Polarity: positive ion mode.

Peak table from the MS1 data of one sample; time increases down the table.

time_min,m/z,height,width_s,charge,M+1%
15.55,575.534,2.6e1,5,-,-
15.55,583.581,2.5e1,4,-,-
15.55,525.518,2.3e1,9,-,-
15.55,573.512,2.2e1,11,-,-
15.55,611.624,2.0e1,8,-,-
15.55,691.696,1.7e1,5,-,-
15.55,679.697,1.6e1,5,-,-
15.55,466.427,1.6e1,5,-,-
15.56,546.502,3.5e1,6,-,-
15.56,659.634,2.3e1,6,-,-
15.56,114.014,2.3e1,12,-,-
15.56,716.191,1.2e1,6,-,-
15.56,162.909,1.1e1,6,-,-
15.57,674.651,3.9e1,10,-,-
15.57,142.986,3.9e1,6,-,-
15.57,624.647,3.8e1,5,-,-
15.57,553.542,3.3e1,4,-,-
15.57,549.513,3.0e1,10,-,-
15.57,527.538,2.3e1,4,-,-
15.57,103.956,2.3e1,18,-,-
15.57,615.558,2.0e1,4,-,-
15.57,521.480,1.6e1,6,-,-
15.57,744.732,1.2e1,7,-,-
15.58,634.627,5.1e1,9,-,-
15.58,602.564,4.4e1,9,1,54
15.58,662.653,4.2e1,16,-,-
15.58,652.658,3.3e1,4,-,-
15.58,597.610,2.3e1,7,-,-
15.58,535.506,2.1e1,10,-,-
15.58,647.636,2.1e1,7,-,-
15.58,518.457,2.0e1,7,-,-
15.58,639.152,1.8e1,3,-,-
15.58,480.457,1.8e1,5,-,-
15.58,533.493,1.2e1,4,-,-
15.59,648.642,5.2e1,17,-,-
15.59,678.674,3.2e1,14,-,-
15.59,700.672,2.1e1,4,-,-
15.59,158.962,1.6e1,4,-,-
15.59,495.474,1.4e1,6,-,-
15.59,627.571,1.3e1,10,-,-
15.59,167.990,1.1e1,8,-,-
15.59,256.904,9.1e0,6,-,-
15.59,454.447,9.1e0,6,-,-
15.59,554.563,5.2e1,7,-,-
15.59,560.513,3.2e1,9,-,-
15.59,617.422,2.7e1,5,-,-
15.59,229.140,2.1e1,11,-,-
15.59,675.654,1.9e1,6,-,-
15.60,579.570,3.9e1,5,-,-
15.60,383.276,2.8e1,14,-,-
15.60,656.615,2.6e1,9,-,-
15.60,617.573,2.4e1,4,-,-
15.60,528.551,2.4e1,3,-,-
15.60,559.497,1.4e1,4,-,-
15.60,681.701,1.4e1,5,-,-
15.60,570.484,1.4e1,6,-,-
15.61,664.662,3.9e1,4,-,-
15.61,676.671,3.5e1,10,-,-
15.61,541.560,2.0e1,5,-,-
15.61,656.476,1.4e1,3,-,-
15.62,618.588,5.1e1,4,-,-
15.62,616.580,4.9e1,8,-,-
15.62,635.626,2.7e1,11,-,-
15.62,589.550,2.7e1,8,-,-
15.62,527.531,2.0e1,3,-,-
15.62,100.953,1.3e1,6,-,-
15.63,607.591,3.9e1,11,-,-
15.63,652.675,3.3e1,5,-,-
15.63,678.689,3.1e1,11,-,-
15.63,670.636,2.2e1,5,-,-
15.63,504.442,1.6e1,5,-,-
15.63,505.243,1.4e1,3,-,-
15.64,630.592,4.2e1,22,1,63
15.64,574.526,4.2e1,4,-,-
15.64,494.467,3.0e1,10,-,-
15.64,598.638,2.2e1,8,-,-
15.64,113.963,1.1e1,5,-,-
15.64,285.905,9.1e0,6,-,-
15.64,548.510,5.3e1,7,-,-
15.64,690.677,3.5e1,5,-,-
15.64,563.534,2.9e1,4,-,-
15.64,568.450,2.7e1,3,-,-
15.64,142.991,2.7e1,16,-,-
15.64,136.020,1.7e1,8,-,-
15.64,244.886,1.3e1,4,-,-
15.64,286.905,1.2e1,4,-,-
15.65,630.601,4.1e1,4,1,64
15.65,609.617,3.2e1,7,-,-
15.65,532.492,3.0e1,11,-,-
15.65,595.598,2.9e1,13,-,-
15.65,537.517,2.6e1,3,-,-
15.65,701.676,1.8e1,4,-,-
15.65,110.019,1.4e1,3,-,-
15.66,648.636,5.4e1,4,-,-
15.66,338.343,5.1e1,10,-,-
15.66,145.957,3.4e1,22,-,-
15.66,628.581,3.4e1,4,-,-
15.66,496.482,3.0e1,5,-,-
15.66,484.472,2.6e1,5,-,-
15.66,518.462,2.6e1,5,-,-
15.66,569.589,2.2e1,5,-,-
15.66,137.966,9.1e0,6,-,-
15.66,555.426,8.7e0,3,-,-
15.67,243.887,5.3e1,5,-,-
15.67,534.500,4.1e1,24,-,-
15.67,638.663,4.0e1,6,-,-
15.67,549.520,2.7e1,10,-,-
15.67,523.502,2.7e1,13,-,-
15.67,639.640,2.4e1,4,-,-
15.67,684.633,2.4e1,10,-,-
15.67,694.717,2.2e1,6,-,-
15.67,718.719,2.2e1,4,-,-
15.67,714.700,2.0e1,3,-,-
15.67,661.462,1.3e1,5,-,-
15.67,171.145,1.1e1,4,-,-
15.67,733.746,1.0e1,4,-,-
15.68,574.532,5.2e1,10,-,-
15.68,632.599,5.1e1,4,1,59
15.68,664.670,4.6e1,11,1,48
15.68,619.584,3.1e1,5,-,-
15.68,539.533,2.7e1,8,-,-
15.68,645.616,2.5e1,13,-,-
15.68,691.687,2.0e1,5,-,-
15.68,698.643,1.8e1,4,-,-
15.68,703.698,1.5e1,5,-,-
15.68,162.908,1.4e1,5,-,-
15.69,676.663,4.9e1,7,-,-
15.69,597.615,2.8e1,8,-,-
15.69,223.993,2.7e1,5,-,-
15.69,569.578,2.4e1,4,-,-
15.69,611.620,2.1e1,3,-,-
15.69,511.504,2.1e1,11,-,-
15.69,624.641,5.2e1,9,-,-
15.69,614.561,3.8e1,8,-,-
15.69,542.545,2.9e1,3,-,-
15.69,626.545,2.7e1,10,-,-
15.69,514.535,2.3e1,9,-,-
15.69,615.556,2.2e1,6,-,-
15.69,928.233,2.0e1,4,-,-
15.69,673.632,1.9e1,6,-,-
15.69,117.958,1.3e1,11,-,-
15.69,301.140,1.2e1,8,-,-
15.70,548.516,5.1e1,8,-,-
15.70,182.962,4.0e1,5,-,-
15.70,577.549,3.8e1,10,-,-
15.70,535.503,2.3e1,6,-,-
15.70,507.484,1.1e1,6,-,-
15.70,618.422,1.0e1,3,-,-
15.71,554.558,5.4e1,7,-,-
15.71,650.660,5.1e1,6,-,-
15.71,619.597,3.8e1,16,-,-
15.71,413.276,3.1e1,5,-,-
15.71,563.531,3.0e1,4,-,-
15.71,547.496,2.6e1,12,-,-
15.71,583.603,2.4e1,6,-,-
15.71,284.912,2.2e1,13,-,-
15.71,167.988,1.5e1,5,-,-
15.71,671.631,1.4e1,5,-,-
15.71,217.106,9.4e0,6,-,-
15.72,546.494,3.6e1,20,-,-
15.72,586.537,3.2e1,9,-,-
15.72,427.300,2.6e1,5,-,-
15.72,528.544,2.2e1,9,-,-
15.72,689.660,2.0e1,3,-,-
15.72,687.659,1.7e1,11,-,-
15.72,574.396,1.5e1,5,-,-
15.72,655.586,1.5e1,4,-,-
15.72,766.704,9.1e0,3,-,-
15.73,537.516,3.2e1,6,-,-
15.73,575.526,3.1e1,7,-,-
15.73,598.615,2.6e1,4,-,-
15.73,728.701,2.1e1,9,-,-
15.73,587.526,1.8e1,5,-,-
15.73,492.448,1.7e1,5,-,-
15.73,533.471,1.5e1,4,-,-
15.73,156.987,9.1e0,5,-,-
15.74,638.653,4.5e1,3,-,-
15.74,565.547,4.4e1,26,-,-
15.74,526.522,4.3e1,5,-,-
15.74,599.520,2.0e1,5,-,-
15.74,756.743,1.4e1,4,-,-
15.74,699.655,1.2e1,5,-,-
15.74,452.406,1.1e1,6,-,-
15.75,686.656,2.8e1,5,-,-
15.75,507.276,2.5e1,10,-,-
15.75,667.703,2.4e1,4,-,-
15.75,716.700,2.2e1,6,-,-
15.75,456.449,1.2e1,6,-,-
15.75,647.632,3.1e1,7,-,-
15.75,573.395,3.1e1,4,-,-
15.75,338.346,2.6e1,3,-,-
15.75,518.458,2.0e1,6,-,-
15.75,679.688,1.9e1,6,-,-
15.75,500.502,1.4e1,5,-,-
15.76,616.578,5.2e1,13,-,-
15.76,597.606,3.1e1,8,-,-
15.76,720.730,2.0e1,4,-,-
15.76,629.571,1.9e1,8,-,-
15.76,110.018,1.1e1,7,-,-
15.77,593.586,5.0e1,10,-,-
15.77,658.626,4.5e1,37,-,-
15.77,591.561,3.9e1,15,-,-
15.77,609.619,3.6e1,5,-,-
15.77,628.582,3.5e1,5,-,-
15.77,603.568,2.9e1,6,-,-
15.77,523.500,2.4e1,4,-,-
15.77,584.609,2.2e1,5,-,-
15.77,716.681,2.2e1,6,-,-
15.77,571.500,1.6e1,6,-,-
15.77,182.189,1.5e1,11,-,-
15.77,497.488,1.5e1,9,-,-
15.77,611.524,1.4e1,3,-,-
15.77,545.476,1.4e1,4,-,-
15.78,581.566,4.6e1,3,-,-
15.78,551.532,4.1e1,20,-,-
15.78,520.485,3.2e1,7,-,-
15.78,494.473,3.2e1,5,1,51
15.78,572.514,3.1e1,11,-,-
15.78,651.654,3.0e1,9,-,-
15.78,611.619,2.6e1,4,-,-
15.78,547.484,2.1e1,5,-,-
15.78,613.542,1.4e1,6,-,-
15.79,662.651,4.9e1,11,1,65
15.79,649.645,3.2e1,6,-,-
15.79,642.584,3.0e1,7,-,-
15.79,715.672,1.4e1,5,-,-
15.79,529.546,1.3e1,5,-,-
15.79,570.487,1.3e1,6,-,-
15.79,112.081,1.2e1,3,-,-
15.80,676.663,4.6e1,7,-,-
15.80,508.483,3.8e1,5,-,-
15.80,668.582,2.5e1,5,-,-
15.80,101.505,1.9e1,6,-,-
15.80,585.509,1.3e1,3,-,-
15.80,588.544,5.3e1,15,-,-
15.80,610.626,5.1e1,6,-,-
15.80,602.564,4.8e1,11,-,-
15.80,182.963,3.8e1,18,-,-
15.80,589.546,3.5e1,8,-,-
15.80,273.163,2.6e1,11,-,-
15.80,558.500,2.3e1,7,-,-
15.80,715.197,2.2e1,6,-,-
15.80,544.477,2.0e1,8,-,-
15.80,927.236,2.0e1,16,-,-
15.80,102.132,1.3e1,5,-,-
15.80,170.095,1.1e1,12,-,-
15.80,493.448,1.1e1,5,-,-
15.81,512.517,4.6e1,16,-,-
15.81,567.575,3.9e1,4,-,-
15.81,678.687,3.4e1,7,-,-
15.81,617.579,3.1e1,6,-,-
15.81,663.666,2.9e1,5,-,-
15.81,635.609,2.6e1,3,-,-
15.81,535.507,2.4e1,4,-,-
15.81,521.482,2.0e1,5,-,-
15.81,518.468,1.9e1,5,-,-
15.81,492.439,1.4e1,4,-,-
15.81,515.352,1.4e1,5,-,-
15.81,721.578,1.2e1,3,-,-
15.82,650.649,5.3e1,16,-,-
15.82,666.686,3.9e1,8,-,-
15.82,529.361,3.8e1,8,-,-
15.82,661.646,2.3e1,9,-,-
15.82,718.722,2.1e1,4,-,-
15.82,442.302,1.6e1,5,-,-
15.82,568.447,1.6e1,3,-,-
15.82,419.303,1.2e1,5,-,-
15.83,609.606,3.4e1,5,-,-
15.83,563.532,3.4e1,4,-,-
15.83,704.693,2.5e1,4,-,-
15.83,115.963,2.4e1,6,-,-
15.83,482.464,2.3e1,7,-,-
15.83,471.324,2.3e1,4,-,-
15.83,226.956,1.9e1,5,-,-
15.83,100.956,1.6e1,12,-,-
15.83,129.989,1.1e1,4,-,-
15.84,534.500,4.4e1,12,-,-
15.84,652.664,4.0e1,7,-,-
15.84,579.565,3.7e1,7,-,-
15.84,680.700,3.2e1,5,-,-
15.84,575.540,3.0e1,8,-,-
15.84,645.606,2.7e1,6,-,-
15.84,215.130,2.6e1,9,-,-
15.84,700.678,2.3e1,10,-,-
15.84,101.507,1.8e1,8,-,-
15.84,443.338,1.3e1,5,-,-
15.85,690.693,3.9e1,5,-,-
15.85,704.709,3.1e1,5,-,-
15.85,732.716,2.7e1,6,-,-
15.85,599.524,2.5e1,3,-,-
15.85,698.639,2.5e1,7,-,-
15.86,646.628,5.4e1,11,-,-
15.86,539.523,3.6e1,5,-,-
15.86,633.614,3.2e1,4,-,-
15.86,614.559,3.1e1,5,-,-
15.86,537.515,3.0e1,14,-,-
15.86,561.508,2.2e1,8,-,-
15.86,626.552,1.9e1,3,-,-
15.86,659.633,1.8e1,2,-,-
15.86,721.738,1.6e1,6,-,-
15.86,574.535,4.7e1,6,-,-
15.86,581.577,4.6e1,4,-,-
15.86,496.486,3.8e1,17,-,-
15.86,577.545,3.7e1,4,-,-
15.86,145.954,3.4e1,7,-,-
15.86,642.600,3.4e1,5,-,-
15.86,656.605,3.1e1,6,-,-
15.86,686.653,3.1e1,3,-,-
15.86,532.482,2.3e1,9,-,-
15.86,726.694,2.0e1,3,-,-
15.86,245.877,1.5e1,4,-,-
15.86,543.457,1.2e1,6,-,-
15.87,523.499,2.5e1,6,-,-
15.87,584.592,2.4e1,4,-,-
15.87,468.443,1.8e1,4,-,-
15.88,610.621,4.8e1,9,-,-
15.88,556.579,3.7e1,10,-,-
15.88,748.753,1.2e1,5,-,-
15.88,529.546,9.0e0,4,-,-
15.89,678.678,4.8e1,9,-,-
15.89,670.625,3.4e1,11,-,-
15.89,640.588,2.5e1,7,-,-
15.89,684.641,2.4e1,8,-,-
15.89,720.727,2.2e1,5,-,-
15.89,696.633,2.0e1,9,-,-
15.89,567.348,1.8e1,8,-,-
15.89,103.959,1.7e1,8,-,-
15.89,500.516,1.6e1,3,-,-
15.89,450.392,1.5e1,5,-,-
15.90,676.675,4.1e1,7,1,55
15.90,512.517,3.6e1,8,-,-
15.90,520.481,3.1e1,6,-,-
15.90,702.684,2.8e1,7,-,-
15.90,527.537,2.0e1,2,-,-
15.90,115.968,2.0e1,10,-,-
15.90,671.613,1.9e1,5,-,-
15.90,383.272,1.7e1,5,-,-
15.90,760.753,1.4e1,2,-,-
15.91,716.699,3.0e1,6,-,-
15.91,542.561,2.5e1,6,-,-
15.91,506.477,2.4e1,5,-,-
15.91,629.585,2.2e1,3,-,-
15.91,453.777,1.1e1,2,-,-
15.91,575.412,1.0e1,4,-,-
15.91,526.526,4.5e1,8,-,-
15.91,553.544,4.3e1,11,-,-
15.91,638.656,4.2e1,4,-,-
15.91,508.480,3.8e1,4,-,-
15.91,593.587,3.6e1,5,-,-
15.91,666.685,3.6e1,2,-,-
15.91,338.334,2.6e1,3,-,-
15.91,226.950,2.5e1,7,-,-
15.91,714.690,2.1e1,14,-,-
15.91,515.361,2.1e1,4,-,-
15.91,509.490,2.0e1,15,-,-
15.91,245.880,1.5e1,6,-,-
15.91,186.148,1.3e1,14,-,-
15.91,722.758,1.2e1,2,-,-
15.91,766.734,9.2e0,4,-,-
15.92,701.657,2.0e1,4,-,-
15.92,716.204,1.0e1,4,-,-
15.93,567.554,3.8e1,2,-,-
15.93,603.571,2.8e1,4,-,-
15.93,520.486,2.8e1,6,-,-
15.93,666.558,1.3e1,4,-,-
15.93,136.024,1.0e1,4,-,-
15.94,624.641,5.1e1,5,-,-
15.94,642.596,3.3e1,3,1,48
15.94,617.588,2.8e1,5,-,-
15.94,687.643,2.8e1,8,-,-
15.94,484.484,2.5e1,21,-,-
15.94,575.530,2.5e1,5,-,-
15.94,556.464,1.2e1,4,-,-
15.94,696.746,1.1e1,4,-,-
15.95,586.523,3.1e1,7,-,-
15.95,667.706,2.0e1,5,-,-
15.95,695.707,1.7e1,4,-,-
15.95,436.354,1.3e1,3,-,-
15.95,124.088,1.2e1,9,-,-
15.96,607.595,4.9e1,40,-,-
15.96,589.542,3.4e1,4,-,-
15.96,680.693,2.9e1,4,-,-
15.96,656.616,2.7e1,5,-,-
15.96,528.554,2.0e1,8,-,-
15.96,398.288,1.8e1,7,-,-
15.97,577.554,3.9e1,7,-,-
15.97,551.526,3.6e1,10,-,-
15.97,569.583,3.3e1,6,-,-
15.97,338.337,3.1e1,7,-,-
15.97,615.560,3.1e1,8,-,-
15.97,639.659,3.0e1,8,-,-
15.97,671.628,1.9e1,3,-,-
15.97,729.677,1.4e1,5,-,-
15.97,185.119,1.1e1,5,-,-
15.97,524.509,5.0e1,5,-,-
15.97,510.493,4.9e1,5,-,-
15.97,526.533,4.8e1,17,-,-
15.97,623.629,4.3e1,8,-,-
15.97,688.665,3.6e1,8,-,-
15.97,600.545,3.3e1,12,-,-
